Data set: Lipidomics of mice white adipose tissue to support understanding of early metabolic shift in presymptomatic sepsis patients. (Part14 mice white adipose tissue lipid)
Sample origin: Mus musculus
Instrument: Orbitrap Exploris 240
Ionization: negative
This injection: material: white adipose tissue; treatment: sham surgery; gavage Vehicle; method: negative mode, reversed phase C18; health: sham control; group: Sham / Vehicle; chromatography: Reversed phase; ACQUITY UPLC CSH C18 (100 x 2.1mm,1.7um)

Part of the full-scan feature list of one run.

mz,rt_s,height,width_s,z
660.000,169,2.0e6,5,1
663.995,169,6.5e5,5,1
445.085,169,3.9e5,5,1
668.033,169,2.4e5,5,1
221.025,171,2.5e5,25,-
221.842,172,3.8e5,26,-
729.995,172,3.3e5,3,1
738.014,174,2.6e6,10,1
769.995,174,6.4e5,8,-
773.991,174,5.7e5,8,-
770.996,174,5.3e5,8,-
742.052,174,4.4e5,3,-
756.076,175,2.1e6,10,1
771.992,175,9.1e5,8,-
804.058,175,5.5e5,9,-
795.030,175,4.4e5,3,-
656.067,175,2.8e5,2,-
372.901,175,2.3e5,27,-
730.119,175,6.0e5,9,-
203.087,176,2.1e6,6,-
749.044,176,9.2e5,10,1
1278.221,176,9.2e5,7,1
672.100,176,3.7e5,3,-
743.052,176,3.6e5,8,-
769.129,176,3.5e5,8,-
740.080,176,2.7e5,6,-
635.150,177,2.7e6,5,1
317.071,177,2.4e6,4,-
433.102,177,1.6e6,5,1
680.159,177,1.1e6,5,-
201.071,177,6.9e5,5,-
634.154,177,6.8e5,5,-
732.024,177,5.7e5,8,-
357.085,177,5.0e5,4,-
672.149,177,4.6e5,9,-
1271.230,177,4.4e5,7,-
822.064,177,4.3e5,9,-
697.127,177,3.5e5,8,-
709.078,177,1.1e6,6,1
359.083,177,1.0e6,5,-
285.065,177,8.8e5,5,-
203.074,177,7.6e5,6,-
315.057,177,7.4e5,5,-
775.105,177,5.6e5,8,1
227.494,177,5.1e5,5,-
753.044,177,4.9e5,6,1
502.859,177,3.5e5,6,-
1289.277,178,2.6e6,7,-
521.082,178,1.0e6,4,1
731.066,178,7.5e5,5,-
689.138,178,6.5e5,7,1
732.066,178,6.0e5,5,-
733.065,178,5.2e5,4,-
508.122,178,4.9e5,27,-
884.033,178,3.1e5,6,-
339.075,178,2.7e5,6,-
581.140,178,1.1e6,4,1
738.081,178,4.9e5,7,-
757.027,178,4.8e5,9,-
649.126,179,1.4e6,10,1
729.120,179,1.4e6,9,-
657.067,179,6.3e5,7,1
699.049,179,5.8e5,6,-
1270.229,179,4.8e5,3,-
699.124,179,4.3e5,8,-
759.022,179,2.8e5,3,-
701.075,179,2.6e5,6,-
772.992,180,5.1e5,8,-
655.068,180,1.5e6,6,-
794.030,180,7.4e5,10,1
742.052,180,3.8e5,4,-
711.074,181,5.4e5,9,1
991.419,181,3.1e5,3,-
935.357,182,5.9e5,7,1
729.995,182,4.4e5,3,1
752.081,182,2.9e5,4,-
954.281,182,9.8e5,6,1
518.142,182,8.6e5,3,1
631.078,182,7.4e5,5,1
964.310,182,7.2e5,6,1
505.051,183,2.4e6,5,1
791.123,183,1.1e6,4,1
473.270,183,9.0e5,3,-
486.159,183,3.5e5,4,-
445.275,183,3.3e5,3,-
480.171,183,2.4e5,3,-
1145.590,183,2.3e5,3,1
393.278,183,2.3e5,3,-
492.194,184,2.3e6,3,1
431.032,184,1.2e6,5,1
502.223,184,1.0e6,4,1
440.155,184,3.9e5,3,1
255.233,184,3.7e5,4,-
476.085,184,2.9e5,4,1
467.190,184,2.8e5,4,-
300.026,184,2.7e5,5,-
221.842,184,2.7e5,6,-
217.865,184,2.5e5,5,-
416.074,184,2.0e6,5,1
206.973,184,2.0e6,14,-
426.103,184,9.3e5,4,1
421.226,184,6.9e5,5,1
420.068,184,6.2e5,5,-
594.395,184,5.8e5,3,1
355.158,184,4.8e5,5,1
374.132,184,4.5e5,5,-
282.995,184,3.8e5,5,-
417.207,184,3.3e5,3,-
436.132,184,3.2e5,3,-
265.148,184,3.2e5,3,-
215.868,184,3.2e5,6,-
219.845,184,3.1e5,7,-
446.161,184,3.0e5,3,-
567.088,184,3.0e5,5,-
219.892,184,3.0e5,5,-
372.901,184,3.0e5,17,-
229.921,184,3.0e5,4,-
221.025,184,2.7e5,10,-
221.889,184,2.5e5,5,-
225.897,184,2.4e5,6,-
731.065,185,5.1e5,5,1
384.161,185,3.7e5,6,1
523.061,186,4.1e5,8,-
659.026,186,2.9e5,3,1
205.840,186,2.6e5,6,-
207.837,186,2.6e5,6,-
734.019,187,2.4e6,3,1
670.029,187,5.9e5,3,1
711.066,187,4.6e5,5,-
1272.224,187,3.0e5,3,1
794.029,187,2.8e5,3,-
256.955,187,2.7e5,6,-
713.066,187,2.6e5,3,-
848.058,187,2.5e5,3,-
796.027,187,2.5e5,3,-
659.998,187,2.4e5,3,-
210.950,187,2.3e5,9,-
729.995,188,6.6e5,3,1
709.096,188,5.3e5,3,1
571.112,188,4.9e5,3,-
859.112,188,4.3e5,3,1
573.109,188,3.2e5,3,-
572.112,188,3.1e5,3,-
658.099,188,2.8e5,3,-
781.095,188,2.6e5,5,-
786.093,188,2.3e5,3,1
518.143,188,1.9e6,3,1
522.137,188,7.5e5,5,-
485.166,188,5.8e5,3,-
701.074,188,5.3e5,3,1
483.169,189,8.6e5,4,-
375.025,189,2.5e5,7,-
381.174,190,2.5e6,3,1
717.105,190,2.3e6,5,1
235.926,190,8.6e5,7,-
249.978,190,8.4e5,5,-
231.932,190,6.7e5,3,-
632.181,190,5.3e5,6,1
494.191,190,3.9e5,6,-
473.270,190,2.7e6,5,1
731.065,190,2.2e6,5,1
421.226,190,2.2e6,5,1
339.200,190,2.2e6,4,1
502.223,190,1.8e6,5,1
297.153,190,1.6e6,4,1
265.148,190,9.5e5,5,1
277.184,190,8.3e5,4,1
447.063,190,6.8e5,6,-
772.454,190,6.0e5,3,-
822.116,190,5.6e5,4,1
305.216,190,5.5e5,3,-
293.179,190,5.3e5,5,-
1470.179,190,5.2e5,3,1
309.174,190,5.1e5,5,-
639.557,190,4.7e5,3,-
353.200,190,4.2e5,3,-
445.275,190,3.6e5,6,-
1081.902,190,3.5e5,3,-
739.567,190,3.5e5,5,1
738.474,190,2.9e5,4,-
397.226,190,2.5e5,3,-
429.179,190,2.4e5,4,-
343.994,190,2.3e5,6,-
281.249,191,2.1e6,4,1
791.582,191,1.6e6,3,1
843.489,191,1.0e6,3,1
841.489,191,8.6e5,3,-
840.488,191,8.0e5,3,-
291.200,191,7.8e5,4,1
242.943,191,7.7e5,10,-
842.491,191,7.4e5,3,-
403.306,191,6.9e5,3,-
821.116,191,6.5e5,5,-
625.166,191,5.5e5,4,1
837.490,191,5.5e5,3,1
803.105,191,4.5e5,3,1
440.889,191,4.3e5,18,-
790.586,191,4.0e5,4,-
523.252,191,3.6e5,5,-
248.900,191,3.4e5,6,-
